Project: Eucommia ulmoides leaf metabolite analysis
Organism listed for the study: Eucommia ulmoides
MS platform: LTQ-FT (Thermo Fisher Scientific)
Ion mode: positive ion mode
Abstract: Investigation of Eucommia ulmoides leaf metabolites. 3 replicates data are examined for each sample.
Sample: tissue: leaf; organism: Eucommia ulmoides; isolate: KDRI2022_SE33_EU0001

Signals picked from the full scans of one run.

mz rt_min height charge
271.188 29.96 1.9e4 -
741.183 29.96 1.6e4 1
597.145 30.00 5.8e4 1
619.128 30.00 2.4e4 -
486.291 30.04 6.9e4 1
491.247 30.04 5.7e4 -
589.080 30.04 2.8e4 -
827.336 30.04 1.5e4 -
469.250 30.04 1.5e4 -
599.174 30.11 6.9e4 1
438.133 30.11 2.6e4 -
600.192 30.11 1.7e4 -
956.378 30.14 4.8e4 1
961.333 30.14 3.1e4 1
759.287 30.14 2.2e4 -
522.273 30.14 1.9e4 -
522.284 30.14 1.6e4 -
235.178 30.18 5.1e4 1
492.245 30.18 4.3e4 1
497.200 30.18 3.9e4 -
475.218 30.18 1.9e4 -
457.207 30.18 1.3e4 -
1317.311 30.22 1.5e4 -
630.132 30.25 3.8e4 2
633.132 30.25 2.5e4 -
523.275 30.25 2.3e4 -
304.132 30.25 1.8e4 -
1293.300 30.28 5.4e4 1
1315.283 30.28 5.1e4 1
705.230 30.28 4.1e4 1
705.095 30.28 3.0e4 1
1365.285 30.28 1.7e4 1
311.995 30.28 1.3e4 -
1243.298 30.31 6.5e4 1
1221.316 30.31 6.3e4 1
551.104 30.31 5.0e4 1
304.133 30.31 4.7e4 -
666.127 30.31 4.5e4 2
633.116 30.31 4.2e4 -
830.355 30.31 3.3e4 -
705.116 30.31 3.2e4 1
303.050 30.31 3.0e4 -
465.103 30.31 2.1e4 -
316.564 30.31 1.3e4 -
304.127 30.31 1.2e4 -
633.133 30.33 3.2e4 -
381.563 30.36 1.7e4 2
1379.372 30.36 1.2e4 -
851.223 30.39 5.6e4 1
571.145 30.39 5.0e4 1
345.571 30.39 2.6e4 -
846.251 30.39 1.8e4 -
846.218 30.39 1.3e4 -
786.247 30.41 7.2e4 1
791.202 30.41 5.9e4 1
769.205 30.41 2.3e4 1
769.180 30.41 2.2e4 1
395.191 30.41 1.9e4 -
786.205 30.41 1.6e4 1
791.160 30.41 1.5e4 -
236.184 30.41 1.5e4 -
786.231 30.41 1.5e4 -
791.187 30.41 1.3e4 -
411.199 30.44 4.0e4 1
406.244 30.44 3.8e4 1
524.288 30.44 2.1e4 -
389.217 30.44 2.0e4 -
417.173 30.47 2.0e4 -
507.263 30.47 1.3e4 -
1141.362 30.51 2.8e4 1
271.188 30.51 2.4e4 -
395.191 30.55 4.3e4 -
412.218 30.55 2.3e4 -
829.335 30.55 2.0e4 -
469.265 30.55 1.4e4 -
609.294 30.55 1.3e4 1
503.182 30.58 6.2e4 1
499.215 30.58 3.5e4 1
494.260 30.58 2.6e4 -
379.039 30.58 2.5e4 -
1029.247 30.58 2.3e4 1
702.261 30.58 2.2e4 -
829.306 30.58 1.9e4 1
503.200 30.58 1.8e4 -
538.209 30.58 1.7e4 -
611.288 30.58 1.4e4 -
667.224 30.58 1.3e4 -
543.164 30.58 1.3e4 -
729.277 30.61 3.9e4 1
931.322 30.61 3.7e4 1
986.389 30.61 3.6e4 1
926.367 30.61 3.0e4 -
417.173 30.61 2.7e4 -
627.244 30.61 2.6e4 -
321.105 30.61 1.8e4 -
707.217 30.61 1.8e4 -
395.181 30.61 1.2e4 -
991.344 30.64 2.0e4 1
271.189 30.64 1.4e4 -
404.191 30.64 1.4e4 -
846.250 30.68 2.9e4 1
829.224 30.68 2.9e4 1
571.145 30.68 2.8e4 -
387.165 30.68 2.1e4 -
409.147 30.68 1.9e4 -
851.175 30.68 1.9e4 1
851.205 30.68 1.8e4 1
697.162 30.72 7.2e4 1
846.219 30.72 2.9e4 1
649.177 30.72 2.9e4 -
829.196 30.72 2.7e4 1
454.611 30.72 2.1e4 -
694.694 30.72 1.7e4 -
811.215 30.72 1.6e4 -
811.187 30.72 1.6e4 -
522.291 30.72 1.3e4 -
503.249 30.76 4.6e4 1
786.247 30.76 2.0e4 -
525.231 30.80 1.7e4 -
589.155 30.80 1.5e4 -
487.215 30.80 1.3e4 -
308.001 30.84 5.4e4 -
1290.410 30.84 5.2e4 1
492.244 30.84 4.4e4 -
607.167 30.84 4.3e4 -
811.342 30.84 3.3e4 -
497.200 30.84 2.8e4 -
342.133 30.84 1.8e4 -
791.202 30.84 1.5e4 -
415.151 30.84 1.3e4 -
802.770 30.87 3.9e4 -
1054.379 30.87 3.0e4 2
1018.392 30.87 2.6e4 -
996.409 30.87 2.5e4 -
1043.266 30.87 2.0e4 1
1081.336 30.87 1.9e4 -
307.994 30.87 1.5e4 -
1102.701 30.87 1.4e4 -
539.583 30.87 1.2e4 -
1060.340 30.91 4.1e4 1
1304.483 30.91 3.9e4 2
1060.387 30.91 3.5e4 -
360.135 30.91 3.1e4 1
1312.496 30.91 2.6e4 2
380.022 30.91 2.1e4 -
523.217 30.91 2.0e4 -
539.217 30.91 1.7e4 -
342.126 30.91 1.2e4 -
1065.295 30.94 7.0e4 1
1062.364 30.94 6.1e4 2
1043.889 30.94 4.0e4 -
342.134 30.94 3.7e4 -
1315.474 30.94 3.4e4 -
801.752 30.94 3.4e4 2
1322.957 30.94 3.0e4 2
801.724 30.94 2.8e4 2
360.141 30.94 2.6e4 -
1062.836 30.94 1.6e4 -
1043.454 30.94 1.5e4 1
1119.732 30.94 1.5e4 -
380.032 30.98 6.2e4 1
544.172 30.98 5.9e4 1
376.029 30.98 4.7e4 -
309.998 30.98 4.6e4 -
321.602 30.98 4.1e4 -
1130.472 30.98 3.8e4 1
522.167 30.98 3.8e4 1
539.204 30.98 3.0e4 -
1124.684 30.98 2.9e4 -
522.161 30.98 2.8e4 1
541.151 30.98 2.4e4 2
1065.410 30.98 1.8e4 -
1071.012 30.98 1.6e4 1
1060.451 30.98 1.2e4 -
1028.402 31.02 2.6e4 -
1028.444 31.02 2.5e4 -
606.150 31.02 2.3e4 -
566.162 31.02 1.8e4 -
1227.364 31.02 1.8e4 -
301.089 31.02 1.8e4 -
311.995 31.02 1.8e4 -
706.233 31.02 1.6e4 -
1050.454 31.05 4.8e4 1
573.195 31.05 4.3e4 -
533.712 31.05 4.3e4 -
507.289 31.05 3.9e4 -
568.240 31.05 3.8e4 -
507.274 31.05 2.8e4 -
524.317 31.05 2.5e4 -
611.288 31.05 1.4e4 -
524.288 31.09 6.3e4 1
1030.581 31.09 6.3e4 1
1035.536 31.09 4.1e4 -
489.270 31.09 2.6e4 -
705.128 31.13 4.5e4 1
683.115 31.13 3.4e4 1
683.135 31.13 2.8e4 -
591.233 31.13 1.6e4 -
551.104 31.13 1.2e4 -
647.232 31.18 3.1e4 -
